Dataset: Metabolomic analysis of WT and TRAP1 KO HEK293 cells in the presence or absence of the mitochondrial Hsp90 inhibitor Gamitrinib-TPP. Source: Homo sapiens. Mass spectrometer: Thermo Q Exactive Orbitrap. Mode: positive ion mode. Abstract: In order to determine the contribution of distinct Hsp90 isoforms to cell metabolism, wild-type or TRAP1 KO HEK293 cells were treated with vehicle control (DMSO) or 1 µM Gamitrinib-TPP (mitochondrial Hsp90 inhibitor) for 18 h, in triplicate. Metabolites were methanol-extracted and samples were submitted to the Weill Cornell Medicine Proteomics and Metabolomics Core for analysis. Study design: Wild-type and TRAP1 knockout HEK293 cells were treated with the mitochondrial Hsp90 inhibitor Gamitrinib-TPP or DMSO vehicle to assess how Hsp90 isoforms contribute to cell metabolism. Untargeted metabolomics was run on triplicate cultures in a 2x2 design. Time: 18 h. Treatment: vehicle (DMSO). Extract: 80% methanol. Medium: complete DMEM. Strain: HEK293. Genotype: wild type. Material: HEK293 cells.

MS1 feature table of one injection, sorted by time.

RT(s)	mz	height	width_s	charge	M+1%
637	552.059	2.4e5	8	-	-
637	376.051	2.4e5	12	-	-
637	178.071	2.2e5	12	-	-
637	393.050	1.8e5	6	-	-
637	553.058	1.8e5	5	-	-
637	781.084	1.8e5	7	-	-
637	710.070	1.4e5	11	-	-
637	145.044	8.4e4	8	-	-
637	722.016	6.1e4	5	-	-
637	79.450	4.4e4	5	-	-
637	85.028	4.2e4	9	-	-
637	314.032	4.0e4	8	-	-
638	497.059	2.3e5	12	-	-
638	360.150	2.2e5	9	-	-
638	787.074	2.2e5	9	-	-
638	285.047	2.1e5	9	-	-
638	817.040	1.5e5	11	-	-
638	442.059	1.2e5	7	-	-
638	79.228	8.4e4	11	-	-
638	662.060	6.3e4	5	-	-
638	550.063	5.5e4	5	-	-
638	79.227	5.5e4	11	-	-
640	391.053	2.6e5	11	-	-
640	194.010	2.3e5	7	-	-
640	783.080	2.3e5	11	-	-
640	283.049	1.5e5	12	-	-
640	130.032	1.5e5	5	-	-
640	551.061	1.4e5	9	-	-
640	133.057	1.2e5	15	-	-
641	130.063	2.6e5	16	-	-
641	342.044	2.2e5	12	-	-
641	130.028	1.8e5	13	-	-
641	647.135	1.8e5	6	-	-
641	130.036	1.7e5	15	-	-
641	130.076	1.2e5	15	-	-
641	287.043	9.4e4	8	-	-
641	501.052	8.4e4	12	-	-
642	294.149	2.6e5	12	-	-
642	294.073	2.5e5	11	-	-
642	272.091	2.4e5	11	-	-
